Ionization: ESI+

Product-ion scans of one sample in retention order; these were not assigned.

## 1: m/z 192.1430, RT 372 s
Product m/z	RelativeIntensity %
120.083	100
134.100	90
148.115	30
107.054	30
106.067	29
107.074	26
121.087	23
115.055	19
132.085	18
151.056	15
135.106	15
77.042	13
122.095	12
118.070	12

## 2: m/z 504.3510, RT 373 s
Product m/z	RelativeIntensity %
504.353	100
137.073	56
120.087	7
336.005	7
347.171	7
462.172	7
133.064	5
407.292	5
348.014	5
271.238	4
321.041	4
336.227	4
191.080	4
136.121	3

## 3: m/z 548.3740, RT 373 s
Product m/z	RelativeIntensity %
548.373	100
137.072	28
308.126	7
434.290	5
322.147	4
290.117	4
309.128	2
266.111	2
249.083	1
248.103	1
194.050	1
435.291	1
222.045	1
152.033	1

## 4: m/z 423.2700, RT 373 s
Product m/z	RelativeIntensity %
405.259	100
379.240	51
263.154	49
406.260	36
238.148	22
293.169	16
334.207	16
309.196	15
252.166	15
266.181	14
239.157	14
380.242	11
319.182	10
291.189	9

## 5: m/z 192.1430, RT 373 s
Product m/z	RelativeIntensity %
134.099	100
120.086	80
121.095	59
106.069	56
78.989	37
149.129	35
107.051	26
122.101	25
148.117	20
82.039	17
79.058	17
105.070	16
132.085	15
150.120	15

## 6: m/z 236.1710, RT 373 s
Product m/z	RelativeIntensity %
122.100	100
107.076	28
150.131	18
106.068	17
108.087	10
164.113	8
120.083	8
136.111	6
134.099	6
108.077	6
123.105	6
194.155	5
178.127	5
95.075	5

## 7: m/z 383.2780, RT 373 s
Product m/z	RelativeIntensity %
218.159	100
147.109	54
160.116	46
178.125	37
135.108	30
161.117	17
148.114	16
175.139	16
307.091	14
239.164	14
219.163	13
91.056	11
133.089	11
146.099	10

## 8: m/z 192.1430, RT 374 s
Product m/z	RelativeIntensity %
134.101	100
120.084	87
106.065	78
148.116	29
77.040	23
119.077	22
122.099	20
121.089	17
88.033	15
158.099	14
92.065	11
107.053	10
152.058	10
91.052	10

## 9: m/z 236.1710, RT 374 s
Product m/z	RelativeIntensity %
122.099	100
107.076	43
106.070	14
123.105	14
134.094	11
105.072	8
150.132	8
94.069	7
135.103	6
160.116	6
192.142	6
121.092	6
149.123	6
106.119	5

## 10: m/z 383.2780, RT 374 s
Product m/z	RelativeIntensity %
218.159	100
178.126	51
160.117	38
147.109	37
146.101	25
148.116	19
132.086	17
175.141	16
179.131	16
135.108	14
239.155	12
307.099	12
149.124	11
367.242	10

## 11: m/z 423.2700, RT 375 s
Product m/z	RelativeIntensity %
405.258	100
263.153	70
379.249	41
238.150	38
406.265	34
293.170	26
218.155	25
251.165	18
239.158	18
266.185	15
309.200	14
310.190	13
237.148	11
252.169	11

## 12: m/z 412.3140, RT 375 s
Product m/z	RelativeIntensity %
84.048	100
130.052	93
102.058	38
99.067	19
95.085	18
97.048	16
113.080	16
77.041	14
311.796	14
143.086	13
135.120	13
93.073	13
192.148	10
115.055	10

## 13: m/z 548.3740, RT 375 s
Product m/z	RelativeIntensity %
548.375	100
137.072	36
308.129	7
406.299	5
434.296	5
407.304	2
290.118	2
248.104	2
138.075	2
194.047	1
309.136	1
291.118	1
266.119	1
152.034	1

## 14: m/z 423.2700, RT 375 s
Product m/z	RelativeIntensity %
405.258	100
379.240	79
263.157	66
309.204	63
238.155	48
406.255	46
293.170	36
251.156	32
192.141	30
266.184	26
223.132	26
353.231	23
237.148	20
252.168	19

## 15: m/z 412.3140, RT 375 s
Product m/z	RelativeIntensity %
84.048	100
130.049	37
99.066	24
102.055	23
93.068	22
107.085	13
149.137	12
166.073	9
148.070	9
200.108	8
272.011	8
131.092	7
142.071	7
159.102	7

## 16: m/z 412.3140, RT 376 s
Product m/z	RelativeIntensity %
84.048	100
130.054	43
99.066	34
102.060	33
148.062	32
101.046	31
97.049	21
113.081	16
149.128	14
211.001	14
159.110	13
83.090	13
119.025	12
105.077	12

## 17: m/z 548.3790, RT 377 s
Product m/z	RelativeIntensity %
548.375	100
137.071	35
308.128	15
181.132	5
434.306	4
298.112	3
290.116	3
290.916	3
248.104	3
138.073	3
266.121	3
209.168	2
406.292	2
139.117	2

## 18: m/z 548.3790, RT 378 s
Product m/z	RelativeIntensity %
548.376	100
137.072	70
308.127	13
406.309	7
434.307	6
248.110	4
138.078	4
263.145	3
530.371	3
91.055	3
405.798	3
290.120	3
181.143	3
457.140	3

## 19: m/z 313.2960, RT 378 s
Product m/z	RelativeIntensity %
212.879	100
229.891	67
210.931	61
174.126	56
255.907	42
198.935	36
299.320	36
209.869	33
83.091	31
88.076	29
98.012	29
144.076	29
106.069	29
117.072	27

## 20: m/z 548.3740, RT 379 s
Product m/z	RelativeIntensity %
548.374	100
137.071	54
406.293	12
368.135	11
109.105	10
434.295	10
266.119	10
95.091	7
292.099	7
390.082	7
407.308	7
120.086	6
86.100	6
406.112	6

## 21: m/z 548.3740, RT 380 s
Product m/z	RelativeIntensity %
548.376	100
137.072	44
379.064	10
434.302	10
308.129	10
406.295	9
395.110	8
295.973	7
435.312	7
95.089	7
437.041	7
194.882	7
81.068	6
377.075	6

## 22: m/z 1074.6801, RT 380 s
Product m/z	RelativeIntensity %
1074.680	100
707.438	5
830.498	4
961.590	3
962.595	2
594.357	1
708.443	1
848.504	1
758.519	1
463.255	1
1056.664	1
831.498	1
391.275	1
1002.704	1

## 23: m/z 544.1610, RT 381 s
Product m/z	RelativeIntensity %
392.098	100
376.067	66
393.100	14
377.068	10
394.093	10
484.138	9
434.109	9
305.989	8
378.064	7
292.978	7
350.089	7
111.057	6
293.983	4
320.000	4

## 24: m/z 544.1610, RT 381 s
Product m/z	RelativeIntensity %
392.098	100
376.066	81
393.100	18
394.095	13
377.069	12
484.137	11
434.111	11
292.978	10
350.086	8
305.988	8
378.063	8
111.060	7
293.984	5
374.087	4

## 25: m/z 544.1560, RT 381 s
Product m/z	RelativeIntensity %
392.097	100
376.065	67
393.098	16
434.107	13
394.091	12
377.070	12
292.979	8
484.136	8
350.085	8
378.063	7
305.989	6
293.981	5
374.086	4
485.135	3

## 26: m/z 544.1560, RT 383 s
Product m/z	RelativeIntensity %
392.096	100
376.065	67
393.099	16
377.068	12
394.091	11
434.106	10
292.978	9
484.136	8
305.987	7
350.086	6
374.087	6
378.061	5
293.983	4
291.973	3

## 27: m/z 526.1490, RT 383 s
Product m/z	RelativeIntensity %
483.148	100
376.064	97
110.062	58
115.089	58
305.992	57
252.957	52
484.140	47
86.101	42
282.279	33
522.829	32
378.078	27
484.037	26
84.048	25
372.809	24

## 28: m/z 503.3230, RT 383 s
Product m/z	RelativeIntensity %
503.321	100
415.104	39
203.159	20
255.119	19
407.788	16
95.092	15
316.219	14
147.048	14
381.128	14
342.420	12
107.090	12
131.089	12
221.881	11
459.291	11

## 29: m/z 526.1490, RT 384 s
Product m/z	RelativeIntensity %
115.089	100
121.078	97
86.101	78
292.973	72
172.037	69
376.066	68
483.149	64
377.068	53
148.120	51
102.057	38
154.168	34
70.069	32
95.088	32
170.118	31

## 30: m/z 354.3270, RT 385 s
Product m/z	RelativeIntensity %
99.066	100
169.128	66
237.153	57
85.051	42
113.082	40
97.051	40
75.029	33
101.043	31
111.065	27
77.008	25
61.013	21
113.026	19
97.104	18
184.083	14
